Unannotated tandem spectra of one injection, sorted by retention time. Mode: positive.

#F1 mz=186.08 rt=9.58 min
# ProductMz,INTENSITY
167.9711,100
125.9857,31
143.9344,23
126.9193,9
142.0116,8
137.9377,5
157.9279,4
150.0325,4
169.1236,3
88.0039,3

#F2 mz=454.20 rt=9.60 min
# ProductMz,INTENSITY
392.1607,100
410.1448,50
436.1404,46
393.1353,21
220.1227,19
418.2297,19
334.2618,16
435.2909,16
437.1729,13
411.2620,10

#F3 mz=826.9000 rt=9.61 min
# ProductMz,INTENSITY
808.2885,100
809.2183,99
782.2545,26
791.3348,22
783.1318,21
764.4284,19
765.1433,14
790.3298,11
810.1823,10
636.9706,10

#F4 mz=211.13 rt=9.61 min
# ProductMz,INTENSITY
193.0593,100
175.0506,15
169.0690,14
183.1324,14
194.1547,10
165.0830,9
153.0438,6
151.0148,6
99.0048,6
179.1125,6

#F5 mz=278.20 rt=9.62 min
# ProductMz,INTENSITY
260.1277,100
174.1440,93
236.0959,31
234.1166,18
232.0522,17
261.1786,17
250.2330,14
156.1723,10
206.2299,8
218.0649,7

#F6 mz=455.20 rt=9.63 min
# ProductMz,INTENSITY
392.2100,100
437.1070,94
394.2133,59
436.1772,54
410.1459,48
393.1469,39
438.1772,36
220.1834,34
412.1418,30
418.2313,29

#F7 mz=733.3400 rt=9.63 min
# ProductMz,INTENSITY
715.1897,100
716.1565,35
657.6976,32
706.1759,19
689.0588,18
714.3491,15
667.9755,11
696.9665,8
697.7560,8
483.3030,7

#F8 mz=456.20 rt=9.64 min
# ProductMz,INTENSITY
438.1513,100
394.0738,43
412.1772,31
439.0728,27
437.2057,27
393.1878,18
411.1348,16
420.0727,11
395.1642,11
424.1147,9

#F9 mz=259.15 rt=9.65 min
# ProductMz,INTENSITY
177.0413,100
131.8659,31
241.0527,22
214.0399,16
159.0372,12
240.0536,8
242.1819,5
231.1090,4
213.0503,4
154.0892,4

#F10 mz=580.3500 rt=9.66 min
# ProductMz,INTENSITY
562.1885,100
563.2442,52
527.0523,23
544.1993,22
536.1524,18
571.4910,16
561.3756,15
537.2613,11
534.1345,10
518.1732,6

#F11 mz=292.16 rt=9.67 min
# ProductMz,INTENSITY
274.0439,100
275.0554,12
250.0992,8
246.0350,7
273.0880,6
247.9837,5
247.1127,4
232.0647,3
256.1285,3
264.0730,3

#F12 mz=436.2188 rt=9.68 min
# ProductMz,INTENSITY
363.0702,100
418.2184,83
170.0374,36
125.9992,23
419.2020,21
417.2837,20
375.1913,18
392.2133,14
391.1181,10
168.1325,10

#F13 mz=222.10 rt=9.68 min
# ProductMz,INTENSITY
204.0153,100
148.0279,78
129.9485,24
116.0443,18
87.9275,16
180.0035,8
97.9538,8
176.0550,8
203.0803,7
144.0549,6

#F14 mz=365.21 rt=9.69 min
# ProductMz,INTENSITY
348.1443,100
347.0934,95
321.1206,34
346.2793,30
281.1575,21
231.1198,15
329.1418,12
320.2533,11
322.1687,10
319.1622,9

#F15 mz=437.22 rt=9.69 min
# ProductMz,INTENSITY
419.1272,100
418.3045,32
420.0534,25
364.1143,25
376.1444,24
363.0997,23
393.1201,20
170.0493,20
401.1357,15
391.2021,15

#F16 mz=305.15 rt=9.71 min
# ProductMz,INTENSITY
287.1004,100
205.0034,61
286.1224,25
259.1353,20
288.2342,17
275.0869,15
245.0875,13
260.2140,11
258.1871,10
269.1811,10

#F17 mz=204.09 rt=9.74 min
# ProductMz,INTENSITY
185.9668,100
125.9420,53
167.9169,33
176.1576,10
144.0403,7
186.9886,6
162.1241,5
160.0700,4
138.0571,4
158.0317,4

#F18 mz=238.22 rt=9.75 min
# ProductMz,INTENSITY
128.0386,100
220.0957,44
130.0454,14
108.9045,10
196.0358,7
192.1651,6
220.9735,6
166.1379,4
210.1357,3
81.0422,3

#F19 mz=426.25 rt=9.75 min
# ProductMz,INTENSITY
408.2093,100
409.1636,29
382.2310,14
390.2095,13
364.2104,9
381.1491,6
380.2428,5
366.0880,4
391.1353,4
318.2155,4

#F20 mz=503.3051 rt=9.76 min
# ProductMz,INTENSITY
485.1523,100
459.1847,44
486.0887,41
415.1803,27
177.0058,26
220.9874,26
265.0377,21
309.0470,15
283.1505,13
441.1617,12

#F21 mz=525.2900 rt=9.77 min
# ProductMz,INTENSITY
507.1428,100
508.3209,36
481.3189,26
489.0513,16
493.1251,12
479.1344,8
463.1488,8
506.2285,8
480.2666,7
482.1624,7

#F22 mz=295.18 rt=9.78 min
# ProductMz,INTENSITY
174.1025,100
277.0361,78
175.1024,44
252.1447,39
253.0244,32
276.1793,32
160.9784,25
278.1480,14
118.9423,13
156.1627,12

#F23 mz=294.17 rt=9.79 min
# ProductMz,INTENSITY
252.0474,100
174.0487,91
276.1390,50
160.9413,26
156.1301,13
118.8841,12
116.9656,11
275.2071,10
248.1810,10
277.1992,9

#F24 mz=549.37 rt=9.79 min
# ProductMz,INTENSITY
503.2039,100
504.2388,35
531.1766,24
532.2026,10
459.1176,5
513.1865,4
177.0111,4
540.6095,3
220.9933,3
353.0757,3

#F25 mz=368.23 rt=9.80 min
# ProductMz,INTENSITY
323.0815,100
305.1641,75
350.1452,23
322.1565,9
195.0770,9
173.0761,8
351.0227,6
332.2831,3
349.3296,2
324.2177,2

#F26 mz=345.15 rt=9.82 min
# ProductMz,INTENSITY
327.1164,100
217.0456,99
328.0351,19
299.1775,18
326.3142,13
309.0544,12
301.1196,8
300.2065,5
298.1703,5
317.1421,5

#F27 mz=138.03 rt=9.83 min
# ProductMz,INTENSITY
96.0179,100
119.9842,100
94.0479,39
121.0088,24
110.0959,16
95.1249,11
116.8956,11
67.0837,6
93.0594,5
71.8932,4

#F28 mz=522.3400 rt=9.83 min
# ProductMz,INTENSITY
504.1966,100
505.2274,54
513.0667,16
486.0385,15
476.1661,11
478.1633,9
467.9790,8
460.2713,6
503.5116,5
487.0673,4

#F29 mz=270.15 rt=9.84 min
# ProductMz,INTENSITY
270.1491,100
252.1074,70
169.9682,61
224.1462,36
234.1617,28
210.1208,21
242.0856,11
226.2160,10
201.9855,9
184.0884,8

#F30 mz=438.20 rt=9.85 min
# ProductMz,INTENSITY
420.1943,100
421.1127,36
376.1584,35
218.1436,30
408.2097,27
419.1650,17
394.0994,15
402.0797,15
393.0747,9
222.1163,8

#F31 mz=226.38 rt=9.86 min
# ProductMz,INTENSITY
208.0679,100
208.9024,32
180.0435,21
198.1186,12
199.0670,9
190.0199,7
196.2186,7
142.0310,6
180.9285,6
182.1617,6

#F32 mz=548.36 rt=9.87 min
# ProductMz,INTENSITY
530.2397,100
503.2305,58
531.1279,37
504.2372,13
505.1533,12
529.3817,12
513.1100,11
512.1400,10
539.1993,7
462.1153,6

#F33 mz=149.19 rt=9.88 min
# ProductMz,INTENSITY
131.0888,100
106.8443,70
121.0406,64
108.0915,14
77.0731,10
61.9468,5
132.1178,4
104.0471,4

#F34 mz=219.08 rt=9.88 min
# ProductMz,INTENSITY
146.9487,100
201.0498,69
191.0486,8
176.9710,7
159.1577,7
199.9166,7
148.0650,6
174.2190,6
202.0033,5
176.0474,5

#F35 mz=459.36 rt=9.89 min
# ProductMz,INTENSITY
441.0126,100
442.1551,47
415.2251,16
423.1176,15
449.9171,13
412.8506,8
416.2284,8
414.1532,8
427.1060,7
396.3334,6

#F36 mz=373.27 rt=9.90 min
# ProductMz,INTENSITY
188.0554,100
355.1344,28
356.1702,12
156.0267,11
137.9842,5
327.1625,4
328.2296,4
373.2744,4
329.0928,4
354.1987,3

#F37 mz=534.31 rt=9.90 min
# ProductMz,INTENSITY
517.1440,100
516.1839,57
499.1766,13
515.3187,7
498.0900,5
472.2889,5
489.8018,4
471.1578,4
502.1805,3
474.2355,3

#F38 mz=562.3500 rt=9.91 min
# ProductMz,INTENSITY
544.2112,100
545.1613,33
517.2432,30
527.1193,15
518.2286,15
553.5153,14
526.3003,13
500.4095,9
519.3164,8
552.8110,7

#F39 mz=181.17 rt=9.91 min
# ProductMz,INTENSITY
163.0022,100
122.9558,88
164.1044,52
138.9368,33
134.8604,20
153.1509,19
121.0424,13
59.0530,9
149.0842,8
93.0452,6

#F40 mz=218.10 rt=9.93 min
# ProductMz,INTENSITY
200.0113,100
167.9063,69
146.9404,51
186.0777,47
125.8885,29
176.9198,18
201.1615,17
190.0180,16
176.0630,15
172.2039,13

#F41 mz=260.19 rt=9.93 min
# ProductMz,INTENSITY
242.0766,100
156.1017,76
218.1692,32
243.0749,30
215.0651,19
241.3042,14
216.1079,13
225.1157,13
228.1703,11
214.2004,10

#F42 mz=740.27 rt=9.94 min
# ProductMz,INTENSITY
722.1353,100
696.0581,28
704.0667,20
722.7989,19
723.4116,17
694.0670,9
634.2897,9
721.2867,8
697.4211,7
731.2943,7

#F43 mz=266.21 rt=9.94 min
# ProductMz,INTENSITY
248.0884,100
192.1723,21
220.1445,13
249.1422,11
206.2295,11
222.1055,10
230.0413,8
238.1613,8
221.1932,6
224.1369,6

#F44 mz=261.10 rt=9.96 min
# ProductMz,INTENSITY
218.9847,100
243.0350,83
156.0585,37
218.1021,29
242.1181,22
217.1006,16
244.0580,14
233.0327,11
215.1693,10
201.0641,9

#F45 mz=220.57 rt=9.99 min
# ProductMz,INTENSITY
202.0258,100
203.0797,76
192.0529,21
174.9841,13
178.0632,11
193.1618,11
174.1854,9
178.9422,8
176.1606,8
177.1100,7

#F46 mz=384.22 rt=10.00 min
# ProductMz,INTENSITY
366.1490,100
367.0183,29
340.1840,11
348.1543,10
338.1985,7
140.0569,7
324.0939,6
354.3050,6
296.1949,5
339.1727,4

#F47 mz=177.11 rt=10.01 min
# ProductMz,INTENSITY
86.8999,100
149.0892,22
159.0425,12
130.9108,5
135.0504,5
119.0714,5
121.0201,4
134.0038,4
117.1180,3
135.9518,3

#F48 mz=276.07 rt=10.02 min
# ProductMz,INTENSITY
258.1127,100
234.1036,17
257.1869,14
230.0269,11
231.1843,9
258.9052,9
172.1671,8
232.0578,6
248.1338,5
247.1991,4

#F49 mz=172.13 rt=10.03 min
# ProductMz,INTENSITY
73.9428,100
154.9156,75
154.0528,32
98.8694,14
88.9604,7
130.9442,7
129.9304,6
112.0262,5
125.9540,4
143.9751,3

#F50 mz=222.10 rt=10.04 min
# ProductMz,INTENSITY
204.0510,100
147.9723,59
129.9691,17
116.0460,15
87.9576,13
203.0031,12
180.0235,10
176.0198,10
101.9958,8
161.0718,6

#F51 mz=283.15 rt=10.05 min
# ProductMz,INTENSITY
265.1909,100
238.1126,25
247.1174,22
266.1129,15
264.2179,15
237.1320,10
239.1496,8
251.1726,7
255.0481,6
222.9483,6

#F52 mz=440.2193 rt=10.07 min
# ProductMz,INTENSITY
378.1956,100
410.1046,54
422.1513,37
220.1177,32
334.2287,25
379.1569,20
411.1732,14
423.1477,14
396.1246,9
178.1339,8

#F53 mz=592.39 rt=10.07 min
# ProductMz,INTENSITY
547.1470,100
574.1834,49
575.1133,27
548.1747,12
556.1536,8
583.2273,6
549.2793,5
557.0404,5
560.1407,5
546.2590,4

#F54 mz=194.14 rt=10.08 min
# ProductMz,INTENSITY
175.9554,100
176.9494,82
152.8785,30
165.9768,20
152.0598,17
148.9640,10
148.0519,9
138.0712,9
134.8994,7
150.0042,3

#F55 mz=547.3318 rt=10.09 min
# ProductMz,INTENSITY
529.0691,100
503.2036,43
530.0945,39
459.1641,29
309.1396,25
528.2521,24
177.0465,21
221.0968,19
265.1236,16
440.9167,15

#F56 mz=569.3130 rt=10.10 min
# ProductMz,INTENSITY
551.1079,100
552.1559,26
550.2548,19
525.2937,18
533.9484,10
523.2563,10
507.2829,9
533.0835,9
560.1573,9
537.3511,8

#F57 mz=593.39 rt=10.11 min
# ProductMz,INTENSITY
547.1895,100
548.2528,55
575.1152,27
575.9960,15
549.2296,6
556.9901,5
584.4692,5
221.0083,5
265.1078,5
309.0766,4

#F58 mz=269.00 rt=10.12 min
# ProductMz,INTENSITY
141.0589,100
251.0221,31
122.9481,13
250.1430,10
95.0527,4
180.1662,4
233.1087,4
225.0798,3
223.0810,3
241.0150,3

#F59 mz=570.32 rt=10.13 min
# ProductMz,INTENSITY
552.1765,100
553.1652,43
551.2979,22
526.1867,20
561.2422,20
535.0795,14
525.1688,12
538.0474,9
534.0627,9
454.1255,8

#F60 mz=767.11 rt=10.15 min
# ProductMz,INTENSITY
749.1960,100
748.2122,39
723.2238,20
722.5170,15
750.1055,12
704.4202,10
731.3314,9
678.0240,8
721.2064,6
699.3340,6

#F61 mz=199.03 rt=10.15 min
# ProductMz,INTENSITY
181.0240,100
83.0046,47
96.9462,30
120.9194,27
157.9401,22
94.9881,21
106.9962,21
81.0261,18
110.9443,17
125.0196,16

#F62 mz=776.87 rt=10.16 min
# ProductMz,INTENSITY
758.1832,100
759.1637,88
732.1931,36
741.4089,33
733.1653,24
740.2925,23
713.1473,20
714.2778,19
767.3236,16
696.0474,11

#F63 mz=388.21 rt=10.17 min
# ProductMz,INTENSITY
344.1693,100
370.1221,71
271.0991,51
258.1892,39
190.0441,26
360.1855,22
342.1796,15
159.0912,14
207.0726,14
346.1586,12

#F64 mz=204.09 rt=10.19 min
# ProductMz,INTENSITY
185.9338,100
125.9145,39
167.9407,35
176.0719,12
187.0464,11
137.9293,11
162.0063,9
143.9991,6
160.1143,3

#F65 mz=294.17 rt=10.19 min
# ProductMz,INTENSITY
174.1027,100
276.0819,32
160.9514,12
156.0058,11
252.0681,6
118.9494,5
276.9556,3
250.2547,3
248.1800,3
249.1550,2

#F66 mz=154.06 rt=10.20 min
# ProductMz,INTENSITY
125.9196,100
124.9665,13
135.9413,8
112.0481,8
93.9779,5
98.0605,4
108.9308,2

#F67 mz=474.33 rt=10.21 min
# ProductMz,INTENSITY
456.1105,100
457.1226,61
429.1960,31
430.1678,29
438.3633,21
428.2419,19
431.3346,15
439.0278,12
447.3631,10
464.5682,9

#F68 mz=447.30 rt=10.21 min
# ProductMz,INTENSITY
429.1599,100
430.1622,63
403.1728,12
411.2691,6
401.0106,5
404.1863,5
419.1009,5
412.3301,4
402.1949,4
447.3030,4

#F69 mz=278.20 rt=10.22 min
# ProductMz,INTENSITY
260.1204,100
174.1265,73
236.0366,27
232.1252,13
261.2216,11
233.0472,7
250.1189,5
249.1316,5
218.1621,4
243.0896,4

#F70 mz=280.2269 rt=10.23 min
# ProductMz,INTENSITY
130.0482,100
150.9953,36
262.1328,12
108.9354,5
234.0558,3
263.0610,2

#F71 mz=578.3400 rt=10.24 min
# ProductMz,INTENSITY
561.1134,100
560.1751,43
542.1870,11
543.1888,11
534.2935,5
535.2167,5
517.2542,4
546.2612,4
559.1392,4
556.5229,4

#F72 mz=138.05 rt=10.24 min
# ProductMz,INTENSITY
119.9370,100
95.9799,80
96.8606,49
110.0808,19
121.0646,18
93.9955,13
117.0190,10
105.9168,7
68.9060,7
121.9540,6

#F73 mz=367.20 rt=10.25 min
# ProductMz,INTENSITY
349.1116,100
261.1196,38
348.2321,13
350.1004,13
217.1345,9
331.1000,9
321.0453,8
173.0038,7
305.1565,6
239.1232,5

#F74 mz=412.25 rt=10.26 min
# ProductMz,INTENSITY
349.1501,100
367.1124,87
394.0941,25
172.9889,17
239.1692,11
394.9864,10
261.0748,9
376.1429,4
368.1227,3
365.9983,3

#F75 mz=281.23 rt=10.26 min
# ProductMz,INTENSITY
130.0501,100
131.1132,54
263.0367,44
150.9842,35
151.9533,22
235.1459,9
235.9919,7
253.1126,6
109.0643,6
264.1043,5

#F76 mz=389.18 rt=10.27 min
# ProductMz,INTENSITY
261.1152,100
371.1707,52
243.1107,17
343.0135,10
345.1398,9
344.2005,8
353.0428,5
262.2423,4
372.1016,4
346.0552,4

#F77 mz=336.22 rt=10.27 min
# ProductMz,INTENSITY
318.1706,100
204.0791,31
319.2033,24
290.1783,17
276.1101,15
300.2065,12
292.0112,8
277.0512,6
301.1164,6
291.1859,5

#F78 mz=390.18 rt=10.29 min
# ProductMz,INTENSITY
372.1637,100
262.1300,24
346.1864,18
261.1294,15
373.2178,15
344.1046,10
354.2424,10
354.9771,8
362.2859,6
328.2344,6

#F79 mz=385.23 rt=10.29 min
# ProductMz,INTENSITY
368.0634,100
367.1072,46
350.2022,15
349.2267,9
339.1222,6
341.2971,5
325.0974,5
357.1228,4
342.3554,3
331.0573,3

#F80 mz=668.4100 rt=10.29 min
# ProductMz,INTENSITY
650.2311,100
651.1684,44
615.0591,24
624.1451,21
632.3107,18
625.1521,14
607.2060,10
649.4924,8
535.4131,7
606.1271,6

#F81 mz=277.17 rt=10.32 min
# ProductMz,INTENSITY
235.1398,100
259.0748,75
234.0641,29
260.0724,14
233.1293,11
118.8831,9
248.9959,8
231.1796,7
217.9930,5
221.2023,4

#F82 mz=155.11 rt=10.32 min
# ProductMz,INTENSITY
136.9625,100
72.9416,51
109.0098,29
94.8624,27
126.9436,26
113.0924,18
93.0437,14
110.8905,10
123.0392,9
97.0551,9

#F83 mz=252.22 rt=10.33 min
# ProductMz,INTENSITY
206.9866,100
234.0957,67
206.1413,18
235.0455,15
224.0099,9
192.1043,7
210.2006,7
175.8127,5
216.0075,4
191.1443,4

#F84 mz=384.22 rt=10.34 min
# ProductMz,INTENSITY
367.0881,100
366.1388,59
349.0695,20
348.1311,10
340.0822,9
338.0038,7
356.1992,5
322.0793,4
331.0897,3
335.0714,3

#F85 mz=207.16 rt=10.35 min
# ProductMz,INTENSITY
189.0406,100
130.9944,80
73.0582,27
165.0119,20
116.9262,20
160.9757,19
179.0593,15
175.0535,15
189.9391,12
147.0238,12

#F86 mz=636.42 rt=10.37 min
# ProductMz,INTENSITY
591.2136,100
618.2455,45
619.2255,15
592.2537,11
600.0998,10
617.7372,7
574.3339,6
626.7888,6
572.9747,5
604.3660,5

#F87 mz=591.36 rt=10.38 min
# ProductMz,INTENSITY
573.1767,100
574.1052,39
547.1704,31
503.1881,23
555.1144,22
265.1975,19
548.1874,17
177.0836,16
458.9727,16
397.1923,16

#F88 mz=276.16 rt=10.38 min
# ProductMz,INTENSITY
234.0587,100
258.0476,70
230.1747,16
118.8960,10
147.0053,9
232.1373,8
259.0196,7
117.0559,7
248.1021,7
190.0899,6

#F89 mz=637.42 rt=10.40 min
# ProductMz,INTENSITY
592.2073,100
619.1165,82
591.2443,72
620.2869,30
593.1116,16
600.8795,11
221.0408,8
548.2529,7
574.1533,7
594.1766,7

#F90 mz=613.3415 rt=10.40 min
# ProductMz,INTENSITY
596.2272,100
597.2300,27
570.2082,24
604.6588,14
578.0016,13
579.1356,9
571.2716,9
595.6417,9
568.1403,6
554.2531,6

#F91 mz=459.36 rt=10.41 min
# ProductMz,INTENSITY
441.0716,100
441.9985,36
442.5349,22
415.1762,16
423.1359,16
413.2098,12
397.3401,10
414.1673,10
416.1669,9
424.0402,6

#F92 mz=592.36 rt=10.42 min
# ProductMz,INTENSITY
573.9637,100
575.1769,71
574.4734,39
548.2460,33
547.1177,20
503.1024,16
177.0095,14
264.7592,13
309.0258,13
549.1102,12

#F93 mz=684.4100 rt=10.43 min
# ProductMz,INTENSITY
666.3513,100
570.2451,41
454.3471,17
640.3512,17
667.1531,11
227.0626,10
648.0935,10
665.8151,7
674.9277,6
630.9117,4

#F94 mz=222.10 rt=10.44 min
# ProductMz,INTENSITY
204.0578,100
147.9919,32
129.9315,8
87.9331,7
115.9548,6
177.9715,5
180.0329,5
194.1082,4
203.0683,4
176.0724,3

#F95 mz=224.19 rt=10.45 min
# ProductMz,INTENSITY
206.0744,100
207.0279,85
182.0844,30
128.0796,23
165.0580,17
196.0883,15
164.0913,12
114.0961,11
178.1382,9
182.9517,9

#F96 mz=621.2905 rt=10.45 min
# ProductMz,INTENSITY
603.1991,100
426.1765,49
604.1184,30
577.1985,16
500.2389,15
585.0664,15
304.2028,14
318.1928,11
245.0032,10
560.0838,10

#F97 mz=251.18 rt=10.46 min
# ProductMz,INTENSITY
233.1128,100
116.9670,28
175.0889,21
205.0578,15
215.0054,13
110.9988,12
234.0659,9
190.9913,9
192.9747,7
207.1655,6

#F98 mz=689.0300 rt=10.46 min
# ProductMz,INTENSITY
670.2188,100
671.2097,71
645.2731,26
644.2080,22
653.1002,21
672.0018,17
627.0281,9
656.9978,9
652.2153,9
643.2964,9

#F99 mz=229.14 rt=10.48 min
# ProductMz,INTENSITY
210.9940,100
183.0672,76
212.0206,19
146.9464,18
128.9208,15
193.0523,15
184.9986,15
186.9866,14
128.1053,14
201.0063,13

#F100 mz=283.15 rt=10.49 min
# ProductMz,INTENSITY
265.0786,100
247.1237,29
237.0459,14
266.0993,11
264.1730,10
241.0828,6
255.0563,6
271.0878,6
134.0397,6
211.0470,5

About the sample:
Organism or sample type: Ircinia campana
MS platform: 7T LTQ FT Ultra, Thermo Fisher Scientific
Material: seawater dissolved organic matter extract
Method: reverse phase LC, positive ESI, FT-ICR
Treatment: exhalent seawater
Setting: near-shore hard bottom reef
Data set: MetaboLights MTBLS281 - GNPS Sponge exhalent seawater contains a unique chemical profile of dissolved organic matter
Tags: Coral reef sea water
